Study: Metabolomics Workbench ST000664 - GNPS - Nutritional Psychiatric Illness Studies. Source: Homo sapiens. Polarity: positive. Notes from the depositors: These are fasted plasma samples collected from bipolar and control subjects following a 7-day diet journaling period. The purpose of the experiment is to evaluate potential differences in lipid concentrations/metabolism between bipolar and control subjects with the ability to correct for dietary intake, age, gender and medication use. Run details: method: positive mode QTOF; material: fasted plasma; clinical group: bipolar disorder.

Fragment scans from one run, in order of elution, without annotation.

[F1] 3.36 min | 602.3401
No.        mass       intensity
1          81.0184    3
2          206.1506   4
3          217.0177   55
4          220.1675   7
5          221.1749   40
6          222.1826   4
7          248.1589   2
8          249.1687   3
9          250.1780   38
10         266.1727   19
11         294.1670   4
12         362.3027   17
13         408.3091   68
14         602.3459   100

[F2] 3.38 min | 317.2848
No.        mass       intensity
1          59.0620    4
2          79.0565    3
3          81.0724    8
4          98.9761    18
5          148.1244   8
6          176.1540   6
7          214.9512   7
8          256.9651   58
9          258.2480   28
10         317.2886   100

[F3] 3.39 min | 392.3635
No.        mass       intensity
1          59.0624    100
2          113.0563   4
3          149.0235   34
4          150.0262   10
5          162.1335   2
6          168.0340   5
7          204.1938   17
8          205.2043   12
9          234.2047   61
10         239.8438   4
11         250.1992   12
12         261.1422   5
13         351.3009   18

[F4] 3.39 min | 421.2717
No.        mass       intensity
1          59.0642    4
2          71.0897    3
3          88.0759    5
4          113.0016   22
5          169.0261   100
6          195.0332   10
7          253.2543   5
8          256.9607   7
9          256.9994   15
10         315.0310   8
11         326.0329   10
12         360.9469   9
13         368.3449   10
14         421.2696   73

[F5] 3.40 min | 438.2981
No.        mass       intensity
1          112.9994   19
2          169.0251   84
3          239.1495   13
4          421.2738   100
5          421.3474   7
6          438.2982   18

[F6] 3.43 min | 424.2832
No.        mass       intensity
1          96.9928    4
2          113.1391   4
3          149.0184   8
4          237.1498   39
5          239.1508   27
6          266.1534   9
7          323.2253   41
8          341.2336   9
9          364.1914   5
10         383.2525   20
11         407.2722   6
12         407.2821   9
13         407.3354   31
14         424.2823   100

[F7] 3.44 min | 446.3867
No.        mass       intensity
1          59.0621    53
2          60.0635    13
3          227.1971   3
4          256.9628   2
5          281.2458   2
6          309.2117   17
7          327.2327   2
8          349.2989   2
9          385.2521   3
10         386.2445   6
11         404.3537   3
12         411.3138   2
13         411.3782   3
14         446.3821   100

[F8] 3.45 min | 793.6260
No.        mass       intensity
1          178.1266   3
2          206.1551   6
3          220.1609   6
4          221.1743   40
5          250.1706   14
6          250.1778   7
7          266.1750   38
8          294.1716   4
9          362.3062   34
10         408.3065   100
11         599.4760   21

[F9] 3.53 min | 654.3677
No.        mass       intensity
1          353.1870   5
2          525.2134   2
3          581.2742   14
4          637.3392   100
5          654.3652   13

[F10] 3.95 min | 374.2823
No.        mass       intensity
1          264.2326   100
2          311.9437   36
3          357.1193   77
4          357.2349   58

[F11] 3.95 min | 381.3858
No.        mass       intensity
1          102.9675   3
2          172.9442   28
3          173.0927   2
4          184.1649   8
5          196.1235   6
6          260.9541   5
7          319.3052   3
8          336.3211   13
9          381.3868   100

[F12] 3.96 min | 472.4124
No.        mass       intensity
1          59.0625    47
2          269.2426   2
3          391.3820   3
4          409.3904   3
5          409.4040   4
6          413.2459   1
7          413.2677   11
8          414.2628   2
9          437.3979   13
10         472.4102   100

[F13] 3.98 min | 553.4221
No.        mass       intensity
1          59.0633    14
2          177.1117   2
3          217.0162   12
4          218.0288   4
5          432.9599   3
6          489.4724   2
7          517.4401   4
8          517.4559   14
9          553.4197   100

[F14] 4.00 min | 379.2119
No.        mass       intensity
1          71.0891    12
2          101.0601   25
3          149.0231   84
4          195.0368   38
5          214.9528   100
6          217.0193   32
7          232.0738   19
8          249.0705   14
9          257.0045   16
10         258.9723   23
11         274.9775   20
12         275.0167   21
13         318.9836   16
14         336.9113   13

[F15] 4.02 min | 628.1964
No.        mass       intensity
1          207.0314   6
2          223.0622   24
3          241.0719   5
4          266.9974   19
5          281.0487   21
6          297.0822   10
7          341.0167   16
8          355.0691   96
9          371.1004   100
10         429.0873   14
11         445.1196   29
12         593.1603   9
13         611.1606   4
14         628.1949   56

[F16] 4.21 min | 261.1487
No.        mass       intensity
1          98.9770    100
2          99.9800    13
3          140.0037   30
4          140.9677   4
5          141.0043   6
6          158.9919   16
7          159.9999   14
8          201.0257   5
9          201.0407   9
10         201.0617   5
11         201.0733   7
12         219.0625   5
13         244.1744   10

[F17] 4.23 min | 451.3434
No.        mass       intensity
1          59.0621    100
2          60.0631    10
3          60.0708    8
4          153.1258   7
5          243.0422   9
6          304.8636   13
7          338.3427   11
8          356.9443   3
9          390.9697   30
10         390.9862   12
11         391.2388   11
12         393.2947   9
13         434.3306   6
14         451.3434   75

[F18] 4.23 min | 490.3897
No.        mass       intensity
1          59.0648    3
2          83.0832    8
3          100.1126   100
4          133.0936   3
5          313.2682   9
6          455.3326   11
7          490.3859   89

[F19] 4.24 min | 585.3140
No.        mass       intensity
1          116.9671   11
2          134.9784   3
3          195.0357   100
4          585.3085   15

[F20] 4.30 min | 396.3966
No.        mass       intensity
1          55.0564    4
2          57.0709    3
3          59.0621    45
4          71.0873    6
5          101.0602   9
6          113.1320   5
7          119.0706   4
8          149.0234   100
9          249.0776   12
10         261.1494   13
11         336.3277   5
12         379.2117   43
13         379.3075   9
14         396.3968   35

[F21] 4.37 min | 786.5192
No.        mass       intensity
1          59.0622    6
2          184.0727   16
3          185.0799   1
4          769.4984   1
5          783.9853   2
6          786.5176   100

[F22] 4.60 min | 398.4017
No.        mass       intensity
1          59.0624    23
2          60.0647    7
3          97.0638    2
4          121.1017   3
5          212.2076   2
6          268.2597   3
7          303.3063   6
8          304.3099   3
9          321.3192   12
10         322.3199   5
11         338.3416   100
12         339.3445   36

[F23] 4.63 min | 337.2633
No.        mass       intensity
1          59.0627    32
2          174.9254   20
3          201.0461   2
4          207.2143   6
5          216.9478   2
6          234.9752   2
7          277.0282   17
8          279.0900   100
9          319.3055   18
10         337.2654   16

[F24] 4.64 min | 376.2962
No.        mass       intensity
1          71.0880    2
2          256.9643   13
3          267.2718   6
4          285.2720   2
5          315.9957   8
6          334.0025   2
7          341.2689   2
8          341.3051   31
9          359.3122   15
10         359.3324   10
11         372.2557   4
12         374.2632   4
13         374.2777   3
14         376.2936   100

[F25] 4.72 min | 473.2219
No.        mass       intensity
1          147.0204   11
2          147.1165   4
3          165.0306   5
4          210.9921   3
5          229.0023   4
6          305.0343   5
7          361.0962   11
8          361.1921   2
9          417.1598   100
10         473.2225   46

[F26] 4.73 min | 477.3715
No.        mass       intensity
1          147.1175   2
2          159.0812   2
3          193.0406   2
4          213.1643   4
5          215.1431   9
6          223.0527   15
7          243.1748   4
8          271.2062   17
9          279.1142   26
10         305.0335   14
11         335.1777   51
12         361.0954   42
13         417.1596   100
14         477.3736   2

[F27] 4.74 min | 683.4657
No.        mass       intensity
1          59.0624    6
2          195.0367   2
3          345.3502   3
4          346.0257   2
5          370.3551   1
6          494.3598   4
7          567.2296   1
8          577.2668   3
9          622.2954   5
10         623.3054   10
11         623.4182   2
12         624.4197   4
13         666.3861   1
14         683.4620   100

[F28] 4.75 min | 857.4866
No.        mass       intensity
1          116.9672   3
2          195.0359   21
3          219.1745   6
4          237.0827   100
5          275.0815   6
6          318.0909   2
7          361.0938   7
8          579.2642   9
9          582.2520   2
10         622.3142   3
11         643.2856   8
12         663.3783   3
13         797.4260   60
14         857.4877   63

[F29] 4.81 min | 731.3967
No.        mass       intensity
1          96.0675    2
2          111.0917   72
3          184.0726   11
4          463.3202   2
5          643.2848   5
6          673.5279   5
7          713.4854   6
8          731.3988   100

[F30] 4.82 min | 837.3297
No.        mass       intensity
1          217.0179   22
2          217.1050   4
3          643.2886   100
4          719.2734   5
5          837.3190   97

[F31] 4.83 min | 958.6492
No.        mass       intensity
1          335.1772   2
2          509.1839   9
3          565.2452   11
4          621.3088   100
5          958.6434   42

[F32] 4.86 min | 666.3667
No.        mass       intensity
1          335.1775   2
2          433.1553   3
3          453.1235   2
4          509.1855   10
5          565.2469   9
6          621.3103   98
7          666.3686   100

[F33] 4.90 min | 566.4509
No.        mass       intensity
1          104.1077   5
2          184.0735   2
3          223.0531   3
4          224.0558   2
5          272.2104   1
6          279.1156   2
7          280.1182   2
8          336.1824   1
9          398.0656   1
10         453.1240   1
11         454.1281   4
12         509.1831   3
13         510.1892   16
14         566.4545   100

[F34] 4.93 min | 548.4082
No.        mass       intensity
1          155.0141   1
2          278.2960   1
3          376.3932   20
4          394.4029   14
5          474.3676   6
6          505.3720   1
7          530.3907   7
8          530.4113   2
9          531.3995   1
10         531.4360   3
11         548.4078   100

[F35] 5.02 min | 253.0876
No.        mass       intensity
1          59.0624    46
2          88.9376    3
3          114.9525   2
4          116.9683   68
5          134.9809   6
6          152.9905   4
7          195.0365   100
8          253.0891   13

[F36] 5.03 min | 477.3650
No.        mass       intensity
1          59.0622    69
2          195.0381   5
3          274.9756   6
4          417.1561   22
5          460.2923   22
6          477.3669   100

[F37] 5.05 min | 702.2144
No.        mass       intensity
1          184.0749   61
2          223.0661   21
3          267.0045   13
4          281.0483   17
5          297.0828   25
6          341.0248   33
7          355.0715   86
8          371.0997   61
9          429.0899   59
10         445.1232   57
11         643.2828   59
12         644.2961   34
13         685.1833   9
14         702.2156   100

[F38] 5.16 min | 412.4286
No.        mass       intensity
1          59.0623    100
2          100.1155   11
3          148.8882   9
4          217.0164   21
5          218.0226   20
6          232.9823   39
7          250.9948   13
8          293.0063   38
9          311.0111   14
10         352.0377   16
11         367.3755   9
12         395.2956   7
13         395.3932   20
14         412.4243   95

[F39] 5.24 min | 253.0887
No.        mass       intensity
1          59.0626    37
2          88.9369    3
3          114.9520   4
4          116.9680   74
5          134.9785   5
6          152.9884   3
7          195.0362   100
8          253.0889   12

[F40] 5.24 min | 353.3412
No.        mass       intensity
1          69.0702    21
2          116.9674   14
3          146.8673   10
4          148.8875   32
5          195.0429   21
6          232.9834   95
7          250.9985   41
8          285.2812   3
9          293.0020   65
10         311.0164   29
11         353.3386   100

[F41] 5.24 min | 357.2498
No.        mass       intensity
1          59.0639    5
2          86.0980    5
3          93.0719    2
4          118.9193   3
5          136.9361   3
6          162.9458   20
7          180.9546   5
8          184.0726   2
9          222.0155   4
10         236.2380   8
11         264.2643   2
12         340.3553   6
13         348.2439   29
14         357.2497   100

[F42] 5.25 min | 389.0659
No.        mass       intensity
1          116.9682   28
2          134.9784   4
3          195.0362   100
4          371.0536   22
5          389.0647   6

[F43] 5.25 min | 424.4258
No.        mass       intensity
1          59.0626    52
2          149.0294   10
3          177.1126   14
4          230.2497   16
5          239.1469   71
6          364.1831   15
7          407.2885   24
8          407.3381   100
9          407.3787   11
10         407.3929   5
11         424.4255   71

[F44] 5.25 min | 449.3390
No.        mass       intensity
1          59.0631    76
2          116.9677   5
3          192.1082   6
4          195.0364   25
5          359.2120   3
6          431.0253   13
7          449.3365   100

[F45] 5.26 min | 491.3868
No.        mass       intensity
1          59.0625    85
2          195.0419   2
3          435.2255   7
4          491.3857   100

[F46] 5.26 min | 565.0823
No.        mass       intensity
1          195.0363   26
2          268.9517   4
3          295.0042   3
4          310.9980   5
5          329.0087   13
6          353.0435   4
7          371.0537   100
8          565.0834   11

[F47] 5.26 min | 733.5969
No.        mass       intensity
1          184.0733   31
2          675.5441   100
3          733.5881   19

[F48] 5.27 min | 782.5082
No.        mass       intensity
1          184.0732   22
2          514.4597   9
3          599.4875   4
4          616.3994   3
5          617.3984   4
6          638.4559   28
7          697.5266   100
8          764.5550   8
9          782.5060   55

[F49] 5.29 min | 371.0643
No.        mass       intensity
1          59.0624    19
2          116.9685   44
3          118.9843   3
4          129.0561   5
5          134.9793   4
6          184.8576   4
7          195.0369   100
8          232.9810   4
9          268.2634   8
10         268.9505   9
11         295.0000   3
12         310.9982   12
13         329.0073   24
14         353.0474   6

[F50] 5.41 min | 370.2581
No.        mass       intensity
1          86.0961    3
2          118.9198   4
3          136.9331   3
4          162.9464   23
5          166.0583   3
6          180.9608   5
7          184.0695   3
8          222.0244   7
9          240.0309   4
10         262.2545   15
11         294.2090   3
12         355.2540   3
13         361.2515   22
14         370.2581   100

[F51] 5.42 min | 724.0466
No.        mass       intensity
1          86.0971    2
2          146.9824   3
3          500.4798   3
4          518.4981   2
5          540.4738   75
6          541.4784   23
7          664.4669   100
8          665.4733   34
9          724.0392   9

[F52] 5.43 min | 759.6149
No.        mass       intensity
1          184.0730   30
2          701.5598   100

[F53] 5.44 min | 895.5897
No.        mass       intensity
1          184.0732   17
2          701.5592   100
3          895.5867   20

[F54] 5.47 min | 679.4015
No.        mass       intensity
1          59.0628    6
2          184.0735   13
3          185.0775   3
4          340.3595   7
5          621.3472   5
6          679.3933   100

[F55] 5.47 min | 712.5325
No.        mass       intensity
1          59.0628    29
2          184.0731   38
3          540.4775   26
4          571.4677   13
5          653.4685   8
6          664.4673   43
7          699.5189   5
8          701.5598   100

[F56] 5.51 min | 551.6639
No.        mass       intensity
1          59.0617    26
2          145.0979   1
3          267.0006   1
4          299.3539   1
5          469.3326   1
6          469.3541   2
7          549.9326   1
8          551.6619   100

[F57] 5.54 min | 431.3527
No.        mass       intensity
1          116.9687   17
2          151.0751   12
3          165.0918   30
4          166.0927   23
5          167.0707   47
6          181.0834   9
7          189.1339   9
8          195.0355   63
9          205.1216   9
10         207.1038   9
11         221.1139   9
12         237.0833   100
13         403.3494   11
14         413.3452   12

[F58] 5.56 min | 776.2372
No.        mass       intensity
1          184.0739   10
2          281.0497   14
3          297.0822   7
4          341.0172   12
5          355.0710   38
6          371.1016   40
7          429.0896   19
8          445.1214   23
9          503.1061   12
10         519.1397   6
11         593.4509   6
12         717.4494   7
13         741.1952   14
14         776.2307   100

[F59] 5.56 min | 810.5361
No.        mass       intensity
1          184.0732   9
2          339.2901   8
3          576.5068   6
4          580.5347   6
5          616.1797   15
6          625.5196   100
7          712.5524   4
8          712.5828   2
9          725.5499   4
10         752.5258   6
11         792.5797   3
12         810.5319   98

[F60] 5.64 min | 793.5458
No.        mass       intensity
1          184.0740   5
2          253.0828   3
3          339.2847   13
4          340.2922   15
5          528.4777   20
6          652.4713   39
7          653.4759   4
8          711.5397   89
9          734.4270   5
10         793.5499   100
